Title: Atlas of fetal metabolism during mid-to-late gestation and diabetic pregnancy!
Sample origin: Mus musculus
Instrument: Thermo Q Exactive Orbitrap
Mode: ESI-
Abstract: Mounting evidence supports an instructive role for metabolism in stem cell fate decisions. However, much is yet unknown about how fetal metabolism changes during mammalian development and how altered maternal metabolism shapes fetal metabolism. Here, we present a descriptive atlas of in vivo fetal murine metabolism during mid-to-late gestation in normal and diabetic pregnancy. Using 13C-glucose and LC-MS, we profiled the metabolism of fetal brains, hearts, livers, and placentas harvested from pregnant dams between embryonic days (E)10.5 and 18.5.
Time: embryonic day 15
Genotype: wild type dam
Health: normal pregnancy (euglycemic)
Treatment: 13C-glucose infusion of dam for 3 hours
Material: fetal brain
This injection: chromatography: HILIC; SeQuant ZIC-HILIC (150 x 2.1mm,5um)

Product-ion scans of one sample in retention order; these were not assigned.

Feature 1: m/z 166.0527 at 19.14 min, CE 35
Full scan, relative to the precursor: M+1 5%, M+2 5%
56.9943 1
60.9915 2
68.9942 22
79.9557 37
80.9636 4
105.1092 1
112.8440 1
121.0279 1
122.0315 1
122.9658 5
140.9764 3
166.0527 100

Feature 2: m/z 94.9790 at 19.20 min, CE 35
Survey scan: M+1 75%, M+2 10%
76.9685 100
94.9791 66

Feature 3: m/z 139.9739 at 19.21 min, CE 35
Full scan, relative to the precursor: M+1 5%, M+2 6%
51.0534 4
56.9943 4
60.9916 71
72.9681 20
74.9923 9
78.9575 9
95.9841 100
116.9580 5
139.9748 7

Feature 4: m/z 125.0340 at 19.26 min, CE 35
63.7490 40
70.2930 35
79.3222 49
82.3550 43
91.2435 100
98.7772 43
125.0341 79

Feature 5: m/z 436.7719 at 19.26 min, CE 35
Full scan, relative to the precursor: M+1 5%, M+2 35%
59.9838 1
72.9681 3
130.9363 1
236.8231 1
236.8600 100
236.9472 1
254.8701 3
298.8746 1
336.8069 1

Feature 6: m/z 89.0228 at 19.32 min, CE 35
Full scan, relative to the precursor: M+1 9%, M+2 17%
58.3924 3
62.1559 3
62.7723 3
71.3104 3
73.0097 4
89.0228 100

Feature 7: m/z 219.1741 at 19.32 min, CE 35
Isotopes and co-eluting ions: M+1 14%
60.9916 2
219.1743 100

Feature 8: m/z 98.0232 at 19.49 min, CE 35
50.0113 4
68.9942 6
83.9239 4
98.0231 100

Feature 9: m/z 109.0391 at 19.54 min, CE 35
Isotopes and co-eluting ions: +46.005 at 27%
54.1766 83
62.1665 80
70.8388 96
94.3252 100
100.4311 91
101.5847 83

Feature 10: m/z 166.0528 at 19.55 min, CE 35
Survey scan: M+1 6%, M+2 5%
68.9942 20
79.9557 36
80.9636 3
122.0312 1
122.9660 1
166.0528 100

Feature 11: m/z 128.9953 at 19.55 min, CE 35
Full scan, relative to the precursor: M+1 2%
58.9924 74
68.9942 70
75.9113 3
85.0278 9
128.9953 100

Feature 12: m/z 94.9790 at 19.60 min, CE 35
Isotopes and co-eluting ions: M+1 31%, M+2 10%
58.9704 1
76.9685 100
94.9790 67

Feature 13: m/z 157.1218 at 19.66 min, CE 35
74.9922 80
75.9929 9
90.9698 12
94.9788 4
101.0211 3
113.0591 9
141.9747 3
157.1218 100

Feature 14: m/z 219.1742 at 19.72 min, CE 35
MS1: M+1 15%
60.9914 1
219.1742 100

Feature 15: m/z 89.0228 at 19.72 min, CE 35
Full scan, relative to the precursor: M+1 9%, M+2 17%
59.0124 3
87.0073 4
89.0228 100

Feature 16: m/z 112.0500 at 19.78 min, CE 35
51.0132 5
58.9760 5
68.9943 45
96.1049 6
97.0885 7
112.0501 100

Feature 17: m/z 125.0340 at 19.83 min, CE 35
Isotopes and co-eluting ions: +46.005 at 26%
54.4286 60
60.4322 60
68.0755 75
76.2536 68
125.0338 100

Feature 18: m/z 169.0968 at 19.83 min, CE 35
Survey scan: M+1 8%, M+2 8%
71.0121 7
125.0952 7
169.0966 100

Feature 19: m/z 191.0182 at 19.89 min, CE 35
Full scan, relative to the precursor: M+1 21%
62.0939 16
78.9572 100
87.0070 63
111.0071 65
139.9245 21
182.0392 22

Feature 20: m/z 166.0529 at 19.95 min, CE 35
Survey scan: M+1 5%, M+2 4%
60.9915 1
68.9942 13
79.9558 36
79.9766 1
80.9636 4
122.9660 2
140.9765 2
166.0528 100

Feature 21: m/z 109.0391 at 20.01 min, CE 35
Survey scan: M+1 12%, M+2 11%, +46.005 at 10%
52.1806 75
53.6107 70
57.3730 73
63.3941 77
78.2535 85
79.1814 70
104.1497 100
105.4334 95

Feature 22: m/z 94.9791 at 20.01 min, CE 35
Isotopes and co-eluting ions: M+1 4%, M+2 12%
58.9704 2
76.9685 100
76.9887 1
94.9790 69

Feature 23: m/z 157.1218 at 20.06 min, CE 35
74.9922 56
75.9929 10
90.9698 100
98.9602 3
113.0593 6
157.1220 79

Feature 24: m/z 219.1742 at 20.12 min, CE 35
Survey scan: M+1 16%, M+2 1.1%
78.9574 1
219.1743 100

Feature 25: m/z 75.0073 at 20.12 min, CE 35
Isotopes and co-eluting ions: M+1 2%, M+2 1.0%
52.0730 2
55.7954 2
63.9796 2
64.5005 2
65.2496 2
67.1260 2
68.0410 2
72.9915 5
75.0072 100

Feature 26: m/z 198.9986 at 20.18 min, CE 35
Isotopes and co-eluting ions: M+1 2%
58.9924 20
60.9914 7
65.0306 1
68.9942 33
74.9803 2
74.9919 2
78.9575 3
90.9698 2
128.9579 2
128.9952 100
146.9859 20
154.9583 10

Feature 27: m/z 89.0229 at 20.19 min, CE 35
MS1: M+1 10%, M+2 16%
50.9952 2
57.9358 3
71.0123 3
73.0099 6
89.0228 100

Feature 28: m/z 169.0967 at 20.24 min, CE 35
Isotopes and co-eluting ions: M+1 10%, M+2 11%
59.0114 5
71.0124 14
80.9474 6
95.8870 7
98.0232 6
122.8588 5
125.0953 10
142.1221 9
169.0968 100

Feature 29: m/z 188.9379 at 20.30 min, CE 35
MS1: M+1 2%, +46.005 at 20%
56.9943 62
59.9838 11
66.0524 3
66.9036 3
77.0000 3
99.0413 4
114.9634 10
148.9606 14
167.1621 3
188.9379 100

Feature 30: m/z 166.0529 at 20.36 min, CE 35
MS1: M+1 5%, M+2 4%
60.9916 2
68.9942 12
79.9557 36
79.9762 1
80.9636 3
122.9659 6
140.9764 3
166.0527 100

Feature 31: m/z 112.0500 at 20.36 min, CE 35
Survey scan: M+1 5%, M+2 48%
68.9943 59
74.6493 5
80.2769 5
112.0500 100

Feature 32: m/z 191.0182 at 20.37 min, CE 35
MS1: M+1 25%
56.0863 15
58.9789 15
85.0280 36
87.0072 71
108.8705 15
111.0071 100
148.9213 17
154.0362 18
164.9378 49
168.9600 27

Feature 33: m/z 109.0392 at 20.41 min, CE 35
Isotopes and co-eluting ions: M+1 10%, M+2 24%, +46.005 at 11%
56.3473 72
66.2795 91
67.2363 100
74.8177 86
82.2845 93
91.9919 93

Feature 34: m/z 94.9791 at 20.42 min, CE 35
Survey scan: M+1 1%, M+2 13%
58.9704 2
76.9685 100
94.9791 73

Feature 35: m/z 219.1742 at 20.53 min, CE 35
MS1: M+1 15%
192.9741 1
219.1743 100

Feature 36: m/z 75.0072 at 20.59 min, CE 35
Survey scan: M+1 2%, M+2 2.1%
50.7062 2
53.2549 2
53.4247 2
57.9185 2
71.0583 2
72.9915 6
73.0277 3
75.0072 100

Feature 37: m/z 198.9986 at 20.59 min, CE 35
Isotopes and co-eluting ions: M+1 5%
58.9923 21
68.9942 26
78.9572 5
108.9891 1
128.9953 100
146.9862 16
154.9583 10
180.9553 3

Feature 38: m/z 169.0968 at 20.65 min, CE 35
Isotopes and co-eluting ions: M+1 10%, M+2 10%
71.0124 9
99.9792 6
117.9490 6
125.0953 8
169.0968 100

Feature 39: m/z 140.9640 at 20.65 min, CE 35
56.9943 4
60.9913 2
72.9083 2
74.9922 100
75.9930 6
96.9867 2
104.9780 2
117.0391 3
140.9639 3

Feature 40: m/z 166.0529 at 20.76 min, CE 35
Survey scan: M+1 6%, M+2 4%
56.9942 1
60.9916 2
68.9942 12
79.9557 35
80.9636 3
122.9659 6
140.9764 4
166.0527 100

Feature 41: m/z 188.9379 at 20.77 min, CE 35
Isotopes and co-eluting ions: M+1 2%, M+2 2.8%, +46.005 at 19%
56.9943 70
59.9839 15
77.9626 3
78.0311 3
99.0411 6
102.1238 3
114.9630 10
142.1390 3
148.9606 12
162.9583 4
188.9379 100

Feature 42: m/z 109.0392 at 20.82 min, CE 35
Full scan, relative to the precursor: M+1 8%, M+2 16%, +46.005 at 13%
53.0694 79
58.1855 95
65.1991 83
71.3532 84
72.1194 100
80.1059 86
96.2104 94

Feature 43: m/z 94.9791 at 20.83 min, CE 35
58.9704 2
76.9684 100
94.9790 75

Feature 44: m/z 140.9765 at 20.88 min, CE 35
55.0308 1
56.9944 5
60.9915 2
71.0207 2
74.9922 100
75.9931 8
76.9968 2
82.9358 2
122.9660 2

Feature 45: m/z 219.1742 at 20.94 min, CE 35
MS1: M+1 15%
78.9574 1
219.1742 100

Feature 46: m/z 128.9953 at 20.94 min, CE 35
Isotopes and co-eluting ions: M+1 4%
58.9924 83
68.9942 66
72.9658 3
85.0278 12
85.0646 3
128.9952 100

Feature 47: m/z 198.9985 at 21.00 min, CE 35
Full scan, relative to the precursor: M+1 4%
58.9923 21
68.9942 27
74.9924 1
78.9577 5
86.9095 1
90.9701 2
121.9138 1
128.9561 2
128.9952 100
130.9910 2
146.9860 13
154.9587 12
167.0556 1
176.9415 2

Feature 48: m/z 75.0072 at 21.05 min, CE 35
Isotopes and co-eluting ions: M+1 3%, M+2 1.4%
51.2968 1
51.6382 2
53.3538 2
55.5718 1
57.3287 2
57.4956 2
62.3165 2
67.0378 2
71.8917 2
72.9915 3
75.0072 100

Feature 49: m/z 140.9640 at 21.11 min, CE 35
56.9942 5
60.9916 2
70.0125 2
74.0664 2
74.9922 100
75.9929 6
83.0468 2
91.8854 2
114.9345 2
117.0389 2
140.9638 4

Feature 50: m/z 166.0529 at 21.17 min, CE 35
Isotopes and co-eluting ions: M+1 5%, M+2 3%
60.9916 2
68.9942 11
79.9557 33
79.9762 1
80.9636 3
122.9658 5
140.9764 4
166.0528 100

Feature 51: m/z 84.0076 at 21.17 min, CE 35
63.9905 100
64.3078 90
66.0241 100

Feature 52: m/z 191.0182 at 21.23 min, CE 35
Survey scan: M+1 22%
61.0226 19
67.8940 18
85.0280 29
87.0074 65
90.9699 18
101.1097 17
111.0074 100
164.9384 62
168.9596 34

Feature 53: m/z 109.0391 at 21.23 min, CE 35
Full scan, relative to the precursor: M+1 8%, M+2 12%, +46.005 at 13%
52.8439 74
54.3530 66
58.5866 87
68.2575 77
70.9117 87
89.6148 100

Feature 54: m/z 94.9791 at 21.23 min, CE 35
58.9704 2
76.9684 100
94.9791 76

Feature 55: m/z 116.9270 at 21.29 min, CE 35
60.0766 2
60.9916 44
72.9682 23
73.0280 16
74.9923 6
90.9700 3
91.0481 2
99.0069 3
99.9242 15
116.9269 100

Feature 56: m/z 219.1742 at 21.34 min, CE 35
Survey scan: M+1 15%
219.0862 1
219.1742 100
219.2169 1
219.2491 1

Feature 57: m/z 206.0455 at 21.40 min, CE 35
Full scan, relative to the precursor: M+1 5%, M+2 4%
54.9854 2
56.9944 6
74.9923 10
79.9558 6
125.1457 2
129.1376 2
140.9643 6
162.9583 3
166.0528 100
188.9380 10

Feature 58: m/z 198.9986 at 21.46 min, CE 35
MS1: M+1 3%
58.9924 23
68.9942 25
78.9575 7
118.8923 1
128.9557 1
128.9953 100
129.9988 2
130.9904 2
132.9826 2
143.1185 1
146.9858 13
154.9583 13
176.9403 2
180.9550 3

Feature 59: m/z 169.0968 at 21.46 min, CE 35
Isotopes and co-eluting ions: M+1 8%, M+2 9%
53.9551 5
64.0875 5
64.9451 5
71.0123 5
94.9914 8
125.0949 7
142.1219 7
150.9367 8
169.0966 100

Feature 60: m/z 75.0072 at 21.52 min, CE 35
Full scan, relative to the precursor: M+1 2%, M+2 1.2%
53.2535 2
53.4471 2
72.0621 2
72.9916 6
73.0281 3
75.0072 100

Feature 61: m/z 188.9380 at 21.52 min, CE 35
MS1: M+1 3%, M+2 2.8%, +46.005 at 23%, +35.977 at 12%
56.9943 68
59.9837 12
99.0058 3
114.9632 11
148.9607 18
188.9378 100

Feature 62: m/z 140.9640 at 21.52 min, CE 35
56.9943 3
60.9918 2
74.9922 100
75.9931 4
85.1105 1
89.9180 2
112.9340 2
114.0982 2
117.0393 3
122.9661 3
129.1330 2
132.0867 2
140.9641 3

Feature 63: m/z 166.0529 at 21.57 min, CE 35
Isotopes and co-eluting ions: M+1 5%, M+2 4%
60.9916 1
68.9942 10
79.9557 35
80.9636 3
122.9660 4
140.9765 3
166.0528 100
